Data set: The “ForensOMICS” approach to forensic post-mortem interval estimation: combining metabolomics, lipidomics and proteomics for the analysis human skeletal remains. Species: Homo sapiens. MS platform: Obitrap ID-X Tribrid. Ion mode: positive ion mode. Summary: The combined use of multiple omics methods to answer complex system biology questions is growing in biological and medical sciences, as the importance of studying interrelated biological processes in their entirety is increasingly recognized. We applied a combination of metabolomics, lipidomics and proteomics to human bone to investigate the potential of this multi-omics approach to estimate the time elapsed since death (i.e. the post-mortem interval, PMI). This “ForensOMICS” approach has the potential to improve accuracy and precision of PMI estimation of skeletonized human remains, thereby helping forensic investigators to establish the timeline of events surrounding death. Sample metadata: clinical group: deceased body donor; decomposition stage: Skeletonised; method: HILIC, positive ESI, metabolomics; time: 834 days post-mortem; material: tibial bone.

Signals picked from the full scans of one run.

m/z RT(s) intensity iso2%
308.1206 332 5.1e4 -
651.7876 332 5.0e4 -
548.7261 333 2.7e5 -
836.0847 333 2.7e5 -
171.1234 333 1.8e5 -
173.4612 333 1.5e5 -
110.0708 333 1.2e5 -
524.3725 333 1.1e5 -
469.3597 333 9.1e4 -
612.4249 333 8.9e4 -
182.0529 333 8.9e4 -
798.4984 333 6.9e4 -
597.0449 333 6.8e4 -
886.0485 333 6.6e4 -
297.1544 333 5.6e4 -
642.1100 333 5.2e4 -
644.4562 333 5.0e4 -
367.1970 335 1.1e5 -
309.1158 335 1.4e5 -
270.1074 335 9.9e4 -
171.1121 335 7.2e4 -
287.1339 335 5.7e4 -
226.1177 336 5.1e4 -
572.4303 338 2.5e5 -
194.1168 338 2.0e5 -
214.1178 338 1.7e5 -
550.4173 338 1.6e5 -
880.1111 338 1.4e5 -
238.0789 338 1.4e5 -
320.2069 338 7.7e4 -
199.0706 338 7.7e4 -
866.0953 338 6.6e4 -
757.0333 338 6.4e4 -
543.3388 338 5.3e4 -
131.1173 338 5.0e4 -
125.0703 339 7.4e4 -
734.0177 340 3.5e5 -
992.7422 340 1.9e5 -
843.5806 340 1.5e5 -
700.5548 340 1.3e5 -
858.5992 340 1.1e5 -
744.5809 340 1.1e5 -
920.6846 340 1.0e5 -
443.3380 340 8.3e4 -
393.2090 340 7.9e4 -
227.1494 340 7.5e4 -
437.2349 340 6.9e4 -
641.5375 340 6.7e4 -
394.1712 340 6.2e4 -
479.6426 340 5.9e4 -
833.6361 340 5.7e4 -
866.5966 340 5.6e4 -
492.3761 340 5.6e4 -
716.4350 340 5.5e4 -
439.3821 340 5.0e4 -
173.4617 341 3.1e5 -
887.6065 341 8.7e4 -
316.1968 341 8.2e4 -
413.2136 341 6.7e4 -
665.7943 341 6.4e4 -
128.0813 341 1.0e5 -
877.6623 341 8.9e4 -
583.0740 341 6.9e4 -
563.0667 342 2.5e5 -
901.6225 342 1.9e5 -
727.0229 342 1.8e5 -
721.5046 342 1.5e5 -
125.0705 342 1.5e5 -
241.2028 342 1.4e5 -
705.0099 342 1.3e5 -
636.4439 342 1.3e5 -
196.1437 342 1.2e5 -
651.4534 342 9.0e4 -
815.0746 342 8.1e4 -
396.1871 342 8.1e4 -
554.3919 342 7.4e4 -
798.4990 342 7.3e4 -
946.6510 342 6.5e4 -
341.1810 342 6.2e4 -
627.0994 342 5.8e4 -
413.2499 342 5.4e4 -
820.5062 342 5.4e4 -
642.1090 342 5.3e4 -
616.4563 346 3.5e5 -
777.5416 346 3.4e5 -
157.1078 346 3.0e5 -
368.1924 346 2.5e5 -
491.3728 346 2.5e5 -
548.3915 346 2.5e5 -
534.0506 346 2.4e5 -
607.0931 346 2.0e5 -
602.4407 346 1.8e5 -
858.5983 346 1.6e5 -
390.1743 346 1.6e5 -
146.1169 346 1.6e5 -
539.0480 346 1.5e5 -
158.1170 346 1.5e5 -
593.0864 346 1.5e5 -
275.0742 346 1.3e5 -
190.1180 346 1.3e5 -
228.1698 346 1.2e5 -
536.4016 346 1.1e5 -
594.9444 346 1.1e5 -
426.2454 346 1.1e5 -
690.9939 346 1.0e5 -
553.0191 346 1.0e5 -
277.1648 346 9.5e4 -
923.6358 346 9.5e4 -
735.0198 346 9.0e4 -
568.7329 346 8.7e4 -
880.6121 346 8.6e4 -
666.4657 346 8.3e4 -
382.2081 346 8.2e4 -
651.4535 346 8.0e4 -
708.5091 346 8.0e4 -
627.4345 346 7.3e4 -
464.4300 346 7.3e4 -
637.1127 346 6.8e4 -
685.5635 346 6.5e4 -
578.7449 346 6.1e4 -
528.9055 346 5.8e4 -
600.4663 346 5.6e4 -
152.0580 346 5.5e4 -
147.0839 346 5.4e4 -
356.1919 347 6.8e4 -
202.1794 349 1.7e5 -
266.1102 349 5.6e4 -
583.7421 349 5.2e4 -
400.2182 350 5.0e4 -
173.4603 350 2.7e5 -
523.6678 350 1.1e5 -
163.1223 350 7.6e4 -
641.7744 350 7.4e4 -
612.7590 350 6.7e4 -
131.0810 350 5.6e4 -
280.0956 350 5.4e4 -
444.1900 350 5.1e4 -
483.8770 351 8.0e4 -
116.0813 351 1.2e5 -
228.1447 352 6.5e4 -
115.0861 353 5.4e4 -
358.2076 354 1.1e5 -
371.2033 354 6.1e4 -
296.1229 355 5.4e4 -
640.7368 355 4.9e4 -
198.1230 355 7.3e4 -
142.0969 356 1.2e5 -
120.0551 356 1.0e5 -
469.3596 356 7.9e4 -
682.4954 357 3.5e5 -
756.0303 357 3.5e5 -
770.5476 357 3.2e5 -
578.0763 357 2.6e5 -
799.5546 357 2.5e5 -
904.6898 357 2.5e5 -
535.9002 357 2.5e5 -
563.4013 357 2.4e5 -
858.0975 357 2.2e5 -
592.7521 357 2.1e5 -
879.6085 357 2.1e5 -
369.1764 357 1.8e5 -
749.0355 357 1.8e5 -
533.7161 357 1.7e5 -
621.7683 357 1.5e5 -
902.1241 357 1.4e5 -
386.2029 357 1.4e5 -
682.9966 357 1.2e5 -
445.2872 357 1.2e5 -
722.5069 357 1.2e5 -
568.3983 357 1.2e5 -
554.0572 357 1.2e5 -
773.6150 357 1.1e5 -
508.9928 357 1.1e5 -
844.0821 357 1.1e5 -
597.7496 357 1.0e5 -
668.9814 357 9.1e4 -
866.5953 357 8.6e4 -
408.1847 357 8.5e4 -
892.5380 357 8.4e4 -
837.0882 357 8.1e4 -
680.4750 357 8.1e4 -
946.1504 357 7.7e4 -
666.1290 357 7.5e4 -
481.2606 357 7.1e4 -
569.0673 357 6.9e4 -
804.4867 357 6.8e4 -
578.3676 357 6.8e4 -
622.3933 357 6.7e4 -
624.9556 357 6.3e4 -
274.2731 357 6.2e4 -
498.2659 357 6.1e4 -
656.3994 357 6.0e4 -
697.4384 357 5.8e4 -
967.6616 357 5.4e4 -
410.7870 357 5.3e4 -
481.2395 357 5.2e4 -
173.4619 357 2.8e5 -
346.2764 357 5.2e4 -
231.1443 359 1.8e5 -
800.0564 359 1.4e5 -
924.1363 359 8.8e4 -
622.4390 359 8.7e4 -
201.1339 359 7.9e4 -
176.1023 359 2.5e5 -
174.0867 359 2.4e5 -
194.1281 359 2.0e5 -
156.0762 360 8.8e4 -
270.1439 361 1.1e5 -
439.2290 361 6.4e4 -
285.1547 361 5.4e4 -
292.1258 363 5.3e4 -
126.0544 363 3.1e5 -
472.2503 363 5.6e4 -
170.1281 363 5.5e4 -
144.9816 365 2.4e5 -
187.1256 365 5.7e4 -
342.1764 365 5.1e4 -
583.7429 365 4.9e4 -
272.1232 366 7.7e4 -
327.1652 366 5.0e4 -
857.5964 368 1.9e5 -
800.5580 368 1.1e5 -
426.2340 368 1.1e5 -
865.5944 368 1.0e5 -
228.1698 368 9.5e4 -
524.2811 368 7.1e4 -
185.1390 368 7.1e4 -
627.1000 368 6.2e4 -
578.3684 368 5.6e4 -
367.1607 368 4.9e4 -
280.1758 368 6.5e4 -
132.1012 368 4.9e4 -
637.1127 369 5.5e4 -
230.1127 369 5.3e4 -
278.1102 369 2.0e5 -
131.0940 369 1.8e5 -
252.0946 369 1.2e5 -
406.1690 369 9.0e4 -
519.0412 369 5.9e4 -
256.1283 370 3.3e5 -
384.1873 370 3.0e5 -
493.6492 370 2.4e5 -
533.3389 370 1.5e5 -
524.4508 370 7.8e4 -
201.0975 370 7.6e4 -
474.2895 370 5.3e4 -
504.3369 370 5.1e4 -
239.1018 371 2.1e5 -
149.1279 371 2.8e5 -
196.0686 372 8.5e4 -
211.1069 372 5.3e4 -
888.1086 372 5.6e4 -
815.0749 372 5.6e4 -
254.1126 373 1.8e5 -
271.1391 373 1.5e5 -
293.1211 373 1.5e5 -
346.2763 373 4.9e4 -
176.1023 374 2.1e5 -
563.7356 374 9.8e4 -
187.1547 375 1.8e5 -
177.1016 375 6.4e4 -
158.1170 375 5.0e4 -
258.1439 376 1.4e5 -
272.2072 376 8.8e4 -
165.1017 377 1.6e5 -
155.0534 377 1.2e5 -
117.1018 377 9.1e4 -
213.1339 377 5.2e4 -
115.0861 378 9.2e4 -
243.1443 379 1.8e5 -
225.0862 380 5.3e4 -
621.3910 380 2.8e5 -
753.4692 380 2.4e5 -
797.4951 380 2.0e5 -
599.3779 380 1.9e5 -
511.3258 380 1.2e5 -
467.3000 380 1.0e5 -
372.2587 380 1.0e5 -
636.7779 380 9.8e4 -
565.3596 380 8.7e4 -
644.4072 380 7.6e4 -
125.0704 380 7.2e4 -
481.2606 380 5.5e4 -
731.9580 381 2.1e5 -
305.1559 381 8.8e4 -
349.1822 381 8.6e4 -
886.0490 381 7.8e4 -
393.2091 381 7.5e4 -
242.1127 381 7.0e4 -
437.2346 381 6.8e4 -
717.5210 381 6.3e4 -
466.4085 381 5.9e4 -
695.5081 381 5.6e4 -
655.7457 381 5.4e4 -
270.1439 381 5.0e4 -
549.2649 382 1.7e5 -
129.1017 382 1.1e5 -
596.7106 383 1.7e5 -
412.2182 383 1.6e5 -
567.6942 383 1.4e5 -
555.8532 383 1.3e5 -
842.0228 383 1.2e5 -
626.3956 383 6.2e4 -
673.4944 383 6.2e4 -
822.5709 383 5.9e4 -
569.0675 383 5.8e4 -
454.2764 383 5.8e4 -
134.1170 383 1.0e5 -
489.3132 384 1.2e5 -
600.3812 385 6.3e4 -
171.1234 386 6.8e4 -
173.4600 386 3.3e5 -
712.3280 386 8.1e4 -
199.1182 386 5.6e4 -
210.0841 386 5.0e4 -
214.1178 388 7.1e4 -
354.1764 388 6.0e4 -
260.1343 388 1.3e5 -
754.4724 388 9.3e4 -
144.1014 388 8.0e4 -
445.7889 388 5.4e4 -
709.9448 389 2.1e5 -
577.3648 389 1.9e5 -
328.1604 389 1.9e5 -
841.5207 389 1.8e5 -
775.9838 389 1.7e5 -
493.9835 389 1.5e5 -
350.1427 389 1.0e5 -
626.3953 389 7.2e4 -
420.1868 389 6.2e4 -
130.1617 389 4.9e4 -
665.4173 390 3.5e5 -
522.9995 390 3.4e5 -
567.0253 390 2.8e5 -
508.3241 390 2.8e5 -
731.4564 390 2.7e5 -
538.0092 390 2.5e5 -
577.7421 390 2.2e5 -
596.3760 390 2.2e5 -
187.1183 390 1.9e5 -
819.5082 390 1.7e5 -
625.7269 390 1.7e5 -
555.3517 390 1.6e5 -
640.7367 390 1.5e5 -
479.3082 390 1.4e5 -
311.1338 390 1.4e5 -
580.4276 390 1.3e5 -
553.0188 390 1.3e5 -
508.9927 390 1.2e5 -
192.1376 390 1.1e5 -
143.0810 390 1.1e5 -
493.2282 390 1.1e5 -
622.3939 390 1.1e5 -
134.0707 390 1.0e5 -
597.7492 390 1.0e5 -
885.5476 390 1.0e5 -
160.1326 390 9.8e4 -
226.1654 390 9.4e4 -
721.5048 390 9.2e4 -
864.0357 390 8.9e4 -
597.0449 390 8.6e4 -
254.1601 390 8.0e4 -
533.8407 390 8.0e4 -
923.6360 390 7.7e4 -
670.0868 390 7.5e4 -
708.5093 390 6.7e4 -
539.7166 390 6.4e4 -
137.0816 390 6.3e4 -
798.9995 390 6.2e4 -
373.2192 390 6.0e4 -
612.7591 390 5.8e4 -
837.0877 390 5.6e4 -
392.7483 390 5.3e4 -
569.0675 390 5.3e4 -
427.8134 390 5.3e4 -
478.9736 391 1.6e5 -
655.7462 391 5.7e4 -
537.6748 393 3.2e5 -
152.0925 393 2.7e5 -
552.3501 393 2.6e5 -
169.1078 393 2.5e5 -
508.6585 393 2.4e5 -
753.9707 393 2.0e5 -
611.3860 393 1.9e5 -
423.2742 393 1.4e5 -
582.3694 393 1.2e5 -
401.2611 393 1.2e5 -
732.4589 393 1.0e5 -
688.4330 393 9.9e4 -
464.2982 393 9.1e4 -
511.8273 393 7.4e4 -
479.6424 393 7.2e4 -
524.7068 393 6.6e4 -
554.3922 393 6.0e4 -
196.0687 393 5.7e4 -
116.0701 393 5.4e4 -
680.4759 393 5.3e4 -
148.0962 393 5.3e4 -
583.7423 393 4.9e4 -
440.2129 394 6.4e4 -
